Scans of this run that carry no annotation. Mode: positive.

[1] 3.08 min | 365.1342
365.1362(1.00) | 363.1807(0.16) | 363.2208(0.13) | 332.1506(0.12) | 333.1493(0.04) | 251.1247(0.04) | 307.1620(0.04) | 123.0806(0.03) | 336.1160(0.03) | 149.0608(0.03) | 216.1485(0.03) | 324.0901(0.03) | 243.1129(0.02) | 296.1755(0.02)

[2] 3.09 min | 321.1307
321.1310(1.00) | 319.1623(0.22) | 319.1225(0.18) | 123.1110(0.08) | 207.1358(0.08) | 285.1750(0.06) | 135.0732(0.06) | 142.0559(0.06) | 218.0999(0.06) | 219.1442(0.05) | 311.1629(0.05) | 183.0701(0.05) | 265.1497(0.05) | 93.0151(0.05)

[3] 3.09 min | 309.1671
309.1672(1.00) | 123.0382(0.08) | 307.1743(0.08) | 227.0370(0.06) | 291.1502(0.05) | 307.1280(0.05) | 293.1961(0.05) | 143.0850(0.05) | 228.1232(0.05) | 151.1101(0.05) | 149.0603(0.05) | 291.2031(0.05) | 298.1745(0.05) | 210.1087(0.04)

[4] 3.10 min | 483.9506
481.2859(1.00) | 482.2786(0.71) | 481.2475(0.69) | 146.0921(0.49) | 188.1013(0.39) | 109.0548(0.29) | 344.1610(0.26) | 367.1482(0.26) | 195.1055(0.26) | 277.1477(0.26) | 161.1320(0.25) | 393.3245(0.25) | 309.1708(0.24) | 311.1161(0.24)

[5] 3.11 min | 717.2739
717.2705(1.00) | 391.2000(0.23) | 175.1134(0.20) | 349.1972(0.19) | 177.0894(0.16) | 653.9772(0.14) | 405.2323(0.13) | 392.2555(0.12) | 335.1819(0.12) | 351.2380(0.12) | 465.2960(0.12) | 131.0824(0.11) | 317.1779(0.11) | 389.1923(0.11)

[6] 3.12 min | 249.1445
249.1468(1.00) | 147.1149(0.05) | 229.0860(0.04) | 192.0888(0.04) | 185.0360(0.04) | 221.1079(0.04) | 241.0929(0.04) | 227.8404(0.03) | 231.1116(0.03) | 232.0916(0.03) | 207.0535(0.03) | 218.0871(0.03) | 160.0644(0.03) | 236.1095(0.03)

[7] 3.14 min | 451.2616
451.2624(1.00) | 449.2508(0.75) | 449.2162(0.45) | 433.2536(0.13) | 177.0897(0.10) | 309.1467(0.10) | 265.1034(0.09) | 336.1840(0.09) | 249.1458(0.09) | 435.2841(0.09) | 393.2289(0.08) | 277.1250(0.07) | 121.0666(0.07) | 378.2125(0.07)

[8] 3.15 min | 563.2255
337.1052(1.00) | 338.1043(0.41) | 249.1463(0.33) | 89.0552(0.25) | 177.1147(0.24) | 249.1061(0.24) | 561.2628(0.17) | 517.2042(0.15) | 87.0377(0.14) | 146.0898(0.14) | 133.0812(0.13) | 244.0955(0.12) | 505.2743(0.12) | 245.0999(0.11)

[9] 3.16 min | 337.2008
337.1989(1.00) | 335.1850(0.23) | 335.1400(0.03) | 151.0715(0.03) | 265.1388(0.03) | 321.2085(0.02) | 195.0970(0.02) | 199.0522(0.02) | 161.0890(0.02) | 245.1453(0.02)

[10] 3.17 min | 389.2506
389.2513(1.00) | 387.1755(0.09) | 207.0680(0.07) | 235.1438(0.06) | 333.1671(0.06) | 147.1172(0.05) | 249.1861(0.05) | 387.7384(0.05) | 289.1758(0.05) | 344.1111(0.05) | 127.0718(0.05) | 161.1268(0.05) | 219.0584(0.05) | 248.1128(0.05)

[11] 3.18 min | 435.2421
435.2376(1.00) | 433.2219(0.36) | 281.0843(0.07) | 319.1126(0.07) | 219.0949(0.06) | 274.0645(0.06) | 191.0363(0.05) | 418.2226(0.05) | 287.1167(0.05) | 173.0575(0.05) | 210.1011(0.05) | 253.0375(0.05) | 353.1054(0.04) | 399.2444(0.04)

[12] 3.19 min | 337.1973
337.1979(1.00) | 335.1812(0.48) | 205.0988(0.05) | 222.1112(0.04) | 137.0928(0.04) | 231.1297(0.04) | 277.1839(0.04) | 207.1354(0.04) | 244.0431(0.04) | 262.0403(0.04) | 177.0929(0.04) | 220.0726(0.04) | 187.1127(0.04) | 194.0632(0.04)

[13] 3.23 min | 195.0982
195.0958(1.00) | 184.0885(0.16) | 159.1171(0.10) | 186.0725(0.10) | 188.9446(0.09) | 125.0887(0.08) | 149.1288(0.08) | 158.0772(0.07) | 171.0490(0.07) | 163.0011(0.07) | 163.0323(0.06) | 93.0642(0.06) | 125.9611(0.06) | 167.0632(0.06)

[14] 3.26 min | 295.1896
209.1157(1.00) | 295.1855(0.60) | 210.1183(0.52) | 293.1709(0.35) | 277.2220(0.20) | 163.1100(0.18) | 277.1790(0.18) | 191.1073(0.17) | 221.1190(0.17) | 127.1066(0.17) | 135.1154(0.16) | 190.0936(0.16) | 153.0953(0.12) | 275.1637(0.12)

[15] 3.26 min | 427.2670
427.2708(1.00) | 425.2464(0.40) | 425.2090(0.35) | 252.0886(0.15) | 411.1083(0.12) | 97.0606(0.11) | 125.0936(0.11) | 245.0575(0.11) | 320.1466(0.10) | 351.2174(0.10) | 271.1463(0.10) | 319.0158(0.10) | 277.1585(0.09) | 292.0097(0.09)

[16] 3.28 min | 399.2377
399.2346(1.00) | 397.1555(0.19) | 397.1828(0.19) | 397.2256(0.14) | 363.2484(0.14) | 149.0591(0.13) | 211.1313(0.12) | 299.1620(0.12) | 263.1152(0.11) | 293.0352(0.10) | 381.1219(0.09) | 127.0738(0.09) | 112.9961(0.08) | 208.1012(0.08)

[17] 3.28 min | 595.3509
595.3433(1.00) | 593.3239(0.81) | 365.1389(0.27) | 593.3837(0.20) | 337.1066(0.18) | 366.1346(0.16) | 535.2905(0.15) | 593.2576(0.15) | 592.3106(0.14) | 407.1933(0.12) | 523.2820(0.11) | 338.1986(0.10) | 209.1130(0.10) | 210.1111(0.09)

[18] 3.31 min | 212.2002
149.0565(1.00) | 175.1459(0.34) | 135.1138(0.31) | 105.0299(0.25) | 153.1245(0.25) | 212.1994(0.21) | 193.1587(0.17) | 99.0392(0.14) | 150.0645(0.12) | 141.0922(0.09) | 193.1344(0.09) | 201.1105(0.07) | 107.0859(0.07) | 149.0187(0.07)

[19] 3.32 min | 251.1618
251.1608(1.00) | 233.1831(0.08) | 169.0669(0.08) | 212.0031(0.08) | 235.1499(0.07) | 245.1098(0.07) | 125.0896(0.07) | 214.1047(0.06) | 234.1499(0.06) | 246.9069(0.06) | 209.0769(0.05) | 227.9390(0.05) | 229.1118(0.05) | 128.9845(0.04)

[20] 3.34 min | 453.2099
451.2663(1.00) | 453.2072(0.52) | 335.1809(0.17) | 450.2469(0.11) | 393.2169(0.08) | 209.0789(0.05) | 180.0407(0.05) | 336.1858(0.05) | 215.0297(0.04) | 451.1082(0.04) | 213.1409(0.04) | 225.1199(0.04) | 387.2469(0.04) | 109.0596(0.03)

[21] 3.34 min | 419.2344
401.2140(1.00) | 245.1374(0.77) | 227.1265(0.76) | 213.1119(0.66) | 383.2034(0.45) | 231.1215(0.44) | 402.2244(0.22) | 417.2219(0.20) | 189.1103(0.16) | 384.2122(0.11) | 228.1226(0.10) | 157.0861(0.08) | 175.0953(0.08) | 261.1190(0.07)

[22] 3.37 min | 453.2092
451.2676(1.00) | 453.2085(0.80) | 335.1843(0.29) | 309.1721(0.25) | 251.1310(0.13) | 417.2033(0.10) | 291.1572(0.10) | 311.0547(0.10) | 341.2034(0.09) | 333.2072(0.08) | 338.1700(0.08) | 295.1665(0.08) | 323.0871(0.07) | 377.1865(0.07)

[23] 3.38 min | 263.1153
261.1092(1.00) | 263.1171(0.27)

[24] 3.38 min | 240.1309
163.0733(1.00) | 105.0292(0.22) | 164.0767(0.10)

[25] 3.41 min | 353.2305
353.2304(1.00) | 351.2113(0.19) | 149.0611(0.07) | 123.0753(0.04) | 253.1051(0.04) | 127.0728(0.04) | 163.0725(0.04) | 313.0891(0.04) | 167.1108(0.04) | 219.0955(0.03) | 331.0793(0.03) | 328.0012(0.03) | 334.2448(0.03) | 144.0249(0.03)

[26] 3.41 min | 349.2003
349.1988(1.00) | 347.1458(0.15) | 173.1175(0.05) | 229.1128(0.04) | 347.2212(0.04) | 304.1598(0.04) | 109.0568(0.03) | 149.0938(0.03) | 277.2119(0.03) | 250.1501(0.02) | 251.1272(0.02) | 131.0881(0.02) | 135.0751(0.02) | 293.2141(0.02)

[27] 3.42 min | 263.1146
261.1089(1.00) | 263.1158(0.27)

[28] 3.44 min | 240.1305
163.0734(1.00) | 105.0292(0.23) | 117.0871(0.14) | 164.0764(0.10)

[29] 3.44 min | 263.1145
261.1097(1.00) | 263.1143(0.24)

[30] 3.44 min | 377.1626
258.1013(1.00) | 295.0886(0.12) | 259.1050(0.09) | 260.0989(0.06) | 149.0589(0.05) | 375.2112(0.04) | 265.0765(0.04) | 313.0952(0.04) | 321.1720(0.03)

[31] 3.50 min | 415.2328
415.2368(1.00) | 189.1111(0.26) | 227.1258(0.25) | 171.1014(0.13) | 123.0792(0.12) | 171.0876(0.12) | 235.1285(0.12) | 395.2501(0.10) | 125.0912(0.10) | 233.0846(0.10) | 295.1274(0.09) | 338.6606(0.09) | 107.0820(0.08) | 413.2640(0.07)

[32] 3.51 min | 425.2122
425.2155(1.00) | 423.2335(0.43) | 211.0940(0.22) | 195.0953(0.14) | 97.0617(0.11) | 147.0647(0.11) | 283.1572(0.10) | 261.1151(0.10) | 307.1731(0.10) | 179.0987(0.09) | 286.0473(0.09) | 181.0927(0.09) | 328.9990(0.09) | 337.1347(0.09)

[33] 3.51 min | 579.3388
577.3328(1.00) | 267.1572(0.52) | 337.1009(0.23) | 338.1060(0.12) | 363.2146(0.10) | 519.3102(0.10) | 305.1402(0.09) | 207.0892(0.08) | 365.1319(0.08) | 379.2463(0.08) | 576.3080(0.08) | 151.0718(0.07) | 351.1871(0.07) | 366.1391(0.07)

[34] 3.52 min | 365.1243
363.2113(1.00) | 363.1813(0.47) | 228.0262(0.34) | 193.1243(0.31) | 177.0552(0.29) | 85.0337(0.28) | 267.1433(0.28) | 261.0581(0.27) | 298.0519(0.27) | 318.6565(0.26) | 185.1347(0.25) | 267.0833(0.25) | 249.1823(0.24) | 273.2017(0.24)

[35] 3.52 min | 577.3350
337.1054(1.00) | 577.3336(0.94) | 261.1124(0.56) | 575.3141(0.34) | 338.1086(0.26) | 267.1540(0.19) | 265.1413(0.17) | 463.2599(0.17) | 365.1367(0.17) | 461.2509(0.13) | 337.2045(0.13) | 575.3563(0.12) | 262.1105(0.11) | 395.2491(0.09)

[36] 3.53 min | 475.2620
475.2644(1.00) | 473.2706(0.22) | 283.1474(0.17) | 455.2338(0.14) | 261.1079(0.14) | 249.1440(0.14) | 269.1214(0.14) | 296.2071(0.13) | 266.1150(0.12) | 317.1373(0.12) | 224.0422(0.12) | 171.1002(0.12) | 282.1349(0.11) | 139.0607(0.11)

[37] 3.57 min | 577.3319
337.1036(1.00) | 577.3372(0.67) | 575.3174(0.51) | 365.1367(0.29) | 261.1120(0.28) | 233.0771(0.19) | 338.1099(0.19) | 262.1115(0.13) | 463.2742(0.10) | 385.2122(0.08) | 363.2169(0.08) | 366.1461(0.08) | 293.1735(0.07) | 335.1837(0.07)

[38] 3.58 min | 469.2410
469.2411(1.00) | 467.2656(0.44) | 467.2212(0.26) | 223.0976(0.20) | 261.1093(0.18) | 309.1575(0.16) | 123.1135(0.15) | 207.0927(0.15) | 245.1370(0.15) | 279.1538(0.14) | 210.1206(0.13) | 466.2595(0.12) | 285.1458(0.12) | 449.2530(0.12)

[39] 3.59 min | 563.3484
563.3566(1.00) | 561.3414(0.80) | 337.0992(0.22) | 560.3229(0.15) | 335.1787(0.11) | 351.1828(0.10) | 351.2091(0.08) | 543.3156(0.08) | 529.2743(0.08) | 201.1254(0.07) | 306.1453(0.07) | 381.2450(0.06) | 353.2239(0.06) | 363.1443(0.06)

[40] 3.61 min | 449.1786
449.1773(1.00) | 447.2363(0.18) | 447.2668(0.17) | 429.2482(0.16) | 241.1429(0.11) | 411.2419(0.11) | 259.1559(0.10) | 133.0612(0.10) | 227.1274(0.08) | 137.0939(0.07) | 351.2247(0.05) | 411.1451(0.04) | 203.1229(0.04) | 431.2163(0.04)

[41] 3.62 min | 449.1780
449.1772(1.00) | 429.2483(0.09) | 447.2722(0.09) | 447.2343(0.08) | 227.1266(0.05) | 430.2506(0.05) | 259.1525(0.05) | 351.2142(0.04) | 241.1407(0.04) | 333.0953(0.04) | 411.2454(0.03) | 133.0615(0.03) | 377.2325(0.03) | 297.1369(0.02)

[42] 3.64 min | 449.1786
449.1775(1.00) | 447.2310(0.19) | 245.1420(0.05) | 347.1783(0.05) | 217.1357(0.04) | 391.1884(0.04) | 307.1555(0.04) | 293.1345(0.03) | 333.1015(0.03) | 334.1043(0.03) | 265.0119(0.03) | 429.2543(0.03) | 133.0606(0.03) | 446.2668(0.03)

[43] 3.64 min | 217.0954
209.1139(1.00) | 159.1454(0.43) | 187.1022(0.43) | 193.1048(0.38) | 179.0971(0.35) | 199.0949(0.35) | 195.9617(0.34) | 197.0131(0.32) | 215.0215(0.32) | 194.0786(0.31) | 158.1529(0.30) | 202.1696(0.30) | 215.0896(0.23)

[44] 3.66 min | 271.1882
271.1880(1.00) | 252.1992(0.11) | 233.0908(0.07) | 178.9976(0.07) | 251.1613(0.06) | 85.0605(0.06) | 208.0986(0.06) | 163.0820(0.05) | 215.1841(0.05) | 159.0211(0.05) | 181.0359(0.05) | 123.1135(0.05) | 157.0042(0.05) | 215.0800(0.05)

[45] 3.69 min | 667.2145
353.1010(1.00) | 337.1075(0.49) | 354.1021(0.34) | 338.1063(0.15) | 665.3597(0.13) | 209.1252(0.07) | 664.3401(0.07) | 351.1872(0.06) | 352.2024(0.06) | 595.2635(0.06) | 335.1750(0.06) | 455.2517(0.06) | 279.1753(0.06) | 334.0982(0.05)

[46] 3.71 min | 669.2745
669.2760(1.00) | 353.0982(0.73) | 667.3851(0.32) | 337.1032(0.24) | 667.3453(0.23) | 609.2605(0.23) | 549.2368(0.20) | 353.2286(0.18) | 351.1826(0.17) | 338.1089(0.15) | 667.2759(0.14) | 227.1278(0.13) | 354.0882(0.11) | 397.2114(0.11)

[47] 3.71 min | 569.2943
569.2941(1.00) | 566.3756(0.31) | 567.3146(0.26) | 409.2174(0.16) | 177.0612(0.15) | 566.3137(0.10) | 383.2089(0.10) | 567.2691(0.10) | 292.1571(0.09) | 373.2272(0.08) | 251.1278(0.07) | 197.1115(0.07) | 455.2794(0.07) | 567.2526(0.07)

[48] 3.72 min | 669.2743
669.2709(1.00) | 337.1043(0.49) | 353.0990(0.42) | 667.3277(0.16) | 609.2409(0.09) | 354.1019(0.07) | 339.1130(0.05) | 338.1022(0.05) | 610.2526(0.05) | 489.2231(0.04) | 365.1388(0.04) | 666.3254(0.04) | 667.4216(0.04) | 245.1423(0.04)

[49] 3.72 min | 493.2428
493.2408(1.00) | 491.2889(0.21) | 491.2625(0.20) | 490.2827(0.07) | 485.0027(0.06) | 449.2349(0.06) | 183.0985(0.05) | 246.1186(0.05) | 278.1279(0.05) | 281.0947(0.05) | 306.1478(0.05) | 251.1203(0.05) | 283.1018(0.04) | 376.2072(0.04)

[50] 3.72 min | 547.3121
337.1053(1.00) | 545.3303(0.58) | 529.3096(0.41) | 511.2857(0.39) | 387.2405(0.26) | 359.2123(0.26) | 213.1102(0.24) | 245.1381(0.20) | 261.1071(0.19) | 369.2254(0.19) | 374.2201(0.18) | 544.3116(0.15) | 227.1304(0.15) | 530.3019(0.14)

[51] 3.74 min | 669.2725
669.2716(1.00) | 337.1037(0.84) | 353.0984(0.82) | 338.1060(0.23) | 609.2543(0.19) | 354.1039(0.12) | 610.2519(0.11) | 549.2327(0.11) | 667.3169(0.09) | 667.3493(0.07) | 666.3500(0.06) | 337.1998(0.06) | 227.1442(0.05) | 489.2076(0.05)

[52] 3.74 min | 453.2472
453.2458(1.00) | 451.2678(0.77) | 451.2159(0.21) | 422.1967(0.14) | 450.2667(0.12) | 371.6570(0.10) | 181.1249(0.09) | 451.1598(0.09) | 268.1521(0.08) | 284.1471(0.08) | 401.2819(0.08) | 317.1627(0.08) | 289.1776(0.08) | 305.1532(0.08)

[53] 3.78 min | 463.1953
463.1946(1.00) | 461.2553(0.12) | 347.1144(0.08) | 461.3040(0.07) | 123.0378(0.04) | 365.2096(0.04) | 221.1525(0.03) | 349.1697(0.03) | 313.1691(0.03) | 460.2732(0.03) | 111.1104(0.03) | 447.3259(0.03) | 461.0991(0.03) | 109.0962(0.02)

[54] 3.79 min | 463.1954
463.1947(1.00) | 461.2399(0.09) | 461.2827(0.07) | 460.3258(0.05) | 251.1626(0.04) | 347.1148(0.04) | 349.1869(0.04) | 389.2244(0.03) | 237.0965(0.03) | 97.0938(0.03) | 99.0427(0.03) | 319.1534(0.03) | 367.2492(0.03) | 401.1871(0.03)

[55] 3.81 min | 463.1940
463.1953(1.00) | 461.2689(0.15) | 347.1102(0.10) | 443.2786(0.09) | 283.1144(0.09) | 461.2115(0.07) | 412.2122(0.06) | 460.2594(0.05) | 123.0415(0.04) | 97.0588(0.04) | 350.1843(0.04) | 390.1891(0.04) | 425.1432(0.04) | 205.0208(0.04)

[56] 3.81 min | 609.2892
609.2873(1.00) | 607.3193(0.56) | 337.1012(0.28) | 365.1335(0.21) | 267.1568(0.18) | 539.3083(0.17) | 167.1039(0.16) | 549.2181(0.13) | 183.1053(0.13) | 497.2751(0.12) | 185.1146(0.11) | 243.1565(0.11) | 225.1260(0.10) | 297.1580(0.09)

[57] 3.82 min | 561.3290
561.3357(1.00) | 373.2215(0.86) | 525.3015(0.80) | 401.2169(0.73) | 355.2135(0.72) | 543.3165(0.68) | 387.2383(0.58) | 227.1264(0.55) | 559.3229(0.51) | 544.3215(0.47) | 189.1071(0.29) | 369.2316(0.25) | 415.2303(0.25) | 213.1115(0.19)

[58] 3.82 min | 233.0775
233.0771(1.00) | 163.0833(0.05) | 173.0907(0.04) | 191.0191(0.04) | 192.9711(0.04) | 81.0631(0.04) | 214.0780(0.04) | 97.0602(0.03)

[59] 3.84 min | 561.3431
561.3373(1.00) | 543.3184(0.67) | 559.3184(0.42) | 387.2389(0.34) | 525.2980(0.33) | 373.2203(0.30) | 227.1276(0.25) | 213.1119(0.20) | 369.2306(0.17) | 245.1386(0.16) | 415.2325(0.15) | 355.2290(0.15) | 401.2073(0.14) | 316.2815(0.13)

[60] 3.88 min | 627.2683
627.2639(1.00) | 624.0363(0.72) | 625.3175(0.24) | 439.1650(0.18) | 227.1288(0.18) | 213.1106(0.18) | 624.2990(0.13) | 625.2451(0.13) | 625.3735(0.12) | 623.0363(0.11) | 401.1510(0.11) | 441.1945(0.11) | 315.1989(0.11) | 309.1382(0.10)

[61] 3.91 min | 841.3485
841.3484(1.00) | 781.3359(0.19) | 721.3054(0.10) | 781.2833(0.08) | 280.1700(0.07) | 782.3306(0.07) | 527.3483(0.06) | 433.2593(0.05) | 839.4788(0.05) | 838.8204(0.04) | 837.3843(0.04) | 783.3293(0.04) | 469.9103(0.04) | 617.2161(0.04)

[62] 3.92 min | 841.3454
841.3467(1.00) | 781.3293(0.15) | 721.3016(0.09) | 839.4058(0.04) | 782.3384(0.04) | 339.1994(0.04) | 279.1714(0.03) | 661.2846(0.03) | 421.1993(0.03) | 249.1444(0.03) | 629.9344(0.03) | 722.3188(0.03) | 766.3444(0.03) | 437.2290(0.03)

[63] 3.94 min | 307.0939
307.0939(1.00) | 227.0570(0.09) | 125.0942(0.08) | 263.0783(0.07) | 305.1496(0.07) | 121.0967(0.06) | 115.0644(0.06) | 217.0718(0.06) | 258.1384(0.05) | 221.1150(0.05) | 236.0944(0.05) | 180.0854(0.05) | 289.1776(0.05) | 169.1032(0.04)

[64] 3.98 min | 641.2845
641.2807(1.00) | 453.1805(0.32) | 639.3483(0.14) | 263.0801(0.13) | 639.3159(0.11) | 471.1924(0.11) | 454.1757(0.10) | 337.1069(0.10) | 227.1284(0.09) | 607.3779(0.08) | 453.2497(0.06) | 415.2389(0.05) | 638.2960(0.05) | 227.0563(0.04)

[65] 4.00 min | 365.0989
365.0998(1.00) | 180.9857(0.19) | 211.0852(0.13) | 363.2072(0.09) | 363.1706(0.09) | 152.0615(0.07) | 237.0526(0.07) | 229.0279(0.07) | 125.0551(0.06) | 355.6848(0.05) | 139.0984(0.05) | 95.0828(0.05) | 133.0869(0.05) | 307.2293(0.04)

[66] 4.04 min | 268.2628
268.2626(1.00) | 137.0999(0.05) | 249.1343(0.05) | 125.0942(0.04) | 220.1034(0.04) | 218.0978(0.03) | 135.1181(0.03) | 255.1057(0.03) | 107.0754(0.03) | 235.0798(0.03) | 259.1161(0.03) | 85.0894(0.03) | 151.1177(0.03) | 224.1366(0.03)

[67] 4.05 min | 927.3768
927.3826(1.00) | 867.3663(0.18) | 868.3644(0.08) | 869.3572(0.06) | 808.3368(0.05) | 611.2728(0.05) | 899.7935(0.04) | 567.2557(0.04) | 747.3448(0.03) | 790.0840(0.03) | 807.3312(0.03) | 381.2132(0.03) | 463.2338(0.03) | 842.1655(0.03)

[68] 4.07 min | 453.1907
453.1908(1.00) | 451.2683(0.38) | 109.0952(0.07) | 180.0750(0.07) | 220.1243(0.07) | 265.1497(0.06) | 339.1895(0.06) | 435.7469(0.06) | 407.2013(0.06) | 161.0935(0.05) | 267.0679(0.05) | 337.6787(0.05) | 432.2748(0.05) | 198.1427(0.05)

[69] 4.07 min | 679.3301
365.1371(1.00) | 679.3268(0.62) | 337.1031(0.40) | 366.1361(0.24) | 677.3976(0.15) | 677.4534(0.13) | 676.3531(0.12) | 395.2043(0.09) | 440.7567(0.09) | 381.1291(0.09) | 677.3486(0.09) | 506.8053(0.07) | 676.4244(0.07) | 335.2202(0.07)

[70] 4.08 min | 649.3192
337.1050(1.00) | 335.2187(0.56) | 649.3230(0.28) | 338.1104(0.18) | 336.2211(0.10) | 337.2397(0.09) | 647.3923(0.07) | 647.3411(0.06) | 331.1906(0.05) | 333.2074(0.04) | 341.1802(0.04)

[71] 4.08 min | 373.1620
268.2628(1.00) | 373.1663(0.54) | 149.0581(0.19) | 269.2617(0.13) | 371.2831(0.11) | 349.0148(0.08) | 266.2911(0.08) | 319.2638(0.07) | 109.0884(0.07) | 199.0527(0.07) | 360.0013(0.07) | 155.1080(0.07) | 301.1471(0.07) | 125.0892(0.06)

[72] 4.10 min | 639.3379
639.3445(1.00) | 636.3420(0.28) | 637.3184(0.23) | 636.3733(0.22) | 637.3502(0.21) | 249.1476(0.19) | 125.0907(0.15) | 361.7235(0.13) | 399.2357(0.13) | 431.1714(0.12) | 636.4203(0.12) | 171.1048(0.12) | 249.1771(0.12) | 321.1763(0.12)

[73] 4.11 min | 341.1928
341.1940(1.00) | 163.0724(0.37) | 339.2521(0.30) | 339.1107(0.20) | 339.1765(0.12) | 243.0931(0.11) | 241.0722(0.08) | 339.2235(0.08) | 285.1277(0.07) | 111.0737(0.07) | 83.0800(0.06) | 121.1037(0.06) | 319.8041(0.06) | 185.1136(0.05)

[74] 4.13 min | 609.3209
609.3217(1.00) | 607.3567(0.46) | 607.3055(0.35) | 426.3230(0.19) | 154.0854(0.18) | 427.3428(0.15) | 606.3362(0.14) | 421.2249(0.10) | 337.1022(0.09) | 522.7945(0.09) | 451.2239(0.09) | 269.1622(0.07) | 470.1619(0.07) | 209.1400(0.07)

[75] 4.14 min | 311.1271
311.1259(1.00) | 277.2148(0.32) | 249.2207(0.29) | 142.9364(0.21) | 291.1971(0.20) | 141.1262(0.16) | 174.9551(0.13) | 309.1937(0.11) | 125.0968(0.11) | 259.2104(0.10) | 263.0040(0.09) | 155.1050(0.09) | 309.1695(0.09) | 295.2310(0.08)

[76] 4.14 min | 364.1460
243.1002(1.00) | 193.1179(0.81) | 305.1265(0.77) | 341.1281(0.77) | 219.1032(0.74) | 208.9622(0.72) | 159.1210(0.67) | 220.1676(0.67) | 344.2462(0.67) | 153.0864(0.63) | 246.1430(0.63) | 109.0592(0.60) | 113.9553(0.60) | 323.0710(0.58)

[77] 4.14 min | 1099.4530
1099.4552(1.00) | 1039.4305(0.14) | 1040.4647(0.05) | 1093.2968(0.05) | 919.4241(0.04) | 477.2447(0.04) | 1075.5952(0.04) | 830.5231(0.04) | 770.8608(0.03) | 308.6936(0.03) | 209.1285(0.03) | 594.2983(0.03) | 366.1986(0.02) | 622.6440(0.02)

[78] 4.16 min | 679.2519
365.1346(1.00) | 337.1037(0.51) | 366.1409(0.34) | 635.2017(0.23) | 338.1091(0.20) | 363.1831(0.13) | 636.1912(0.13) | 365.2311(0.10) | 149.0551(0.09) | 677.3422(0.08) | 337.2709(0.08) | 637.1979(0.07) | 620.2338(0.06) | 485.0215(0.06)

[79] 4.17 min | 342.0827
149.0569(1.00) | 283.0256(0.93) | 105.0300(0.93) | 238.9996(0.25) | 342.0816(0.17) | 265.0129(0.17) | 284.0304(0.15) | 285.0273(0.11) | 163.0738(0.09) | 212.9826(0.08) | 340.1128(0.08) | 150.0620(0.08) | 281.0299(0.07) | 106.0311(0.07)

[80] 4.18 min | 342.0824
149.0566(1.00) | 105.0289(0.93) | 283.0256(0.84) | 284.0267(0.12) | 238.9985(0.11) | 342.0826(0.09) | 265.0179(0.09) | 285.0271(0.09) | 163.0736(0.09) | 340.1135(0.08) | 106.0319(0.07) | 267.0130(0.07) | 150.0598(0.06) | 182.9723(0.06)

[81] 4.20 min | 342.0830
283.0250(1.00) | 149.0567(0.98) | 105.0285(0.67) | 163.0723(0.47) | 239.0029(0.21) | 284.0278(0.18) | 340.1119(0.13) | 281.0322(0.13) | 342.0857(0.12) | 285.0343(0.12) | 240.0004(0.10) | 182.9735(0.09) | 212.9840(0.08) | 265.0138(0.08)

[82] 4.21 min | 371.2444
371.2431(1.00) | 149.0568(0.25) | 125.0934(0.19) | 189.1118(0.17) | 127.1094(0.16) | 171.1026(0.07) | 183.0626(0.06) | 331.1611(0.06) | 255.0961(0.05) | 284.0193(0.05) | 283.0786(0.05) | 83.0780(0.05) | 138.9836(0.05) | 189.0922(0.05)

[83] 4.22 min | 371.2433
371.2460(1.00) | 268.2596(0.28) | 149.0577(0.17) | 127.1116(0.16) | 210.0939(0.16) | 227.1231(0.15) | 163.1516(0.14) | 109.0950(0.12) | 233.0662(0.11) | 359.1981(0.11) | 97.0954(0.11) | 129.0650(0.11) | 215.1240(0.11) | 369.3125(0.11)

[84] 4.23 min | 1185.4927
1185.4889(1.00) | 1125.4608(0.07) | 1126.4871(0.05) | 1066.4547(0.04) | 1065.4456(0.03) | 1127.4945(0.02) | 1006.4647(0.02) | 525.1739(0.02) | 1162.8680(0.02) | 1172.5983(0.02) | 1181.7543(0.01) | 657.3784(0.01) | 649.3600(0.01) | 503.2835(0.01)

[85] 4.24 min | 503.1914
149.0563(1.00) | 193.0861(0.21) | 337.1271(0.15) | 150.0591(0.12) | 501.3130(0.11) | 293.1024(0.07) | 105.0295(0.07) | 175.1025(0.03) | 486.2490(0.03) | 315.1527(0.03) | 338.1292(0.03)

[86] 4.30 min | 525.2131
525.2103(1.00) | 403.1727(0.11) | 409.1302(0.11) | 261.1158(0.07) | 473.3319(0.07) | 507.3737(0.07) | 505.3006(0.06) | 523.2944(0.05) | 269.1394(0.05) | 305.1017(0.05) | 231.1205(0.04) | 317.6736(0.04) | 417.9282(0.04) | 321.2083(0.04)

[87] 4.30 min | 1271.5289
1271.5295(1.00) | 1211.5286(0.06) | 1211.4695(0.04) | 1212.5345(0.03) | 1152.4781(0.03) | 1267.5731(0.02) | 1151.4757(0.02) | 1185.1151(0.02) | 731.3821(0.02) | 911.4189(0.02) | 1239.5284(0.02) | 409.1121(0.02) | 143.0697(0.02) | 1269.9417(0.02)

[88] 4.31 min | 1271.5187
1271.5250(1.00) | 1211.5092(0.09) | 1212.4891(0.05) | 1151.4777(0.05) | 916.4880(0.03) | 193.1010(0.03) | 435.2845(0.03) | 731.3603(0.03) | 1031.4857(0.03) | 1036.4783(0.03) | 1213.5182(0.03) | 684.4365(0.02) | 723.5428(0.02) | 748.4048(0.02)

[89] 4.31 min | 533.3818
533.3837(1.00) | 531.3656(0.26) | 531.3420(0.25) | 531.2952(0.15) | 530.3626(0.12) | 337.1023(0.09) | 530.4015(0.08) | 447.3051(0.08) | 183.0294(0.07) | 367.1556(0.07) | 355.1720(0.06) | 227.0294(0.06) | 349.1930(0.06) | 102.0632(0.06)

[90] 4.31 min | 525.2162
523.3196(1.00) | 305.0977(0.71) | 523.1671(0.63) | 261.1114(0.56) | 505.3548(0.49) | 327.2142(0.38) | 409.1273(0.37) | 411.1317(0.34) | 505.3183(0.34) | 127.1052(0.31) | 337.1081(0.31) | 127.0761(0.30) | 247.1631(0.29) | 253.1113(0.29)

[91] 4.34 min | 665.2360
351.1206(1.00) | 337.1040(0.70) | 352.1268(0.22) | 338.1118(0.10) | 353.1219(0.06) | 663.4519(0.05) | 663.3892(0.05) | 335.2205(0.05) | 662.3660(0.04) | 337.2329(0.04) | 502.7424(0.03)

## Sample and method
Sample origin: Homo sapiens
Instrument: maXis
Clinical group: healthy
Material: skin
Dataset: DrugMetabolism
Keywords: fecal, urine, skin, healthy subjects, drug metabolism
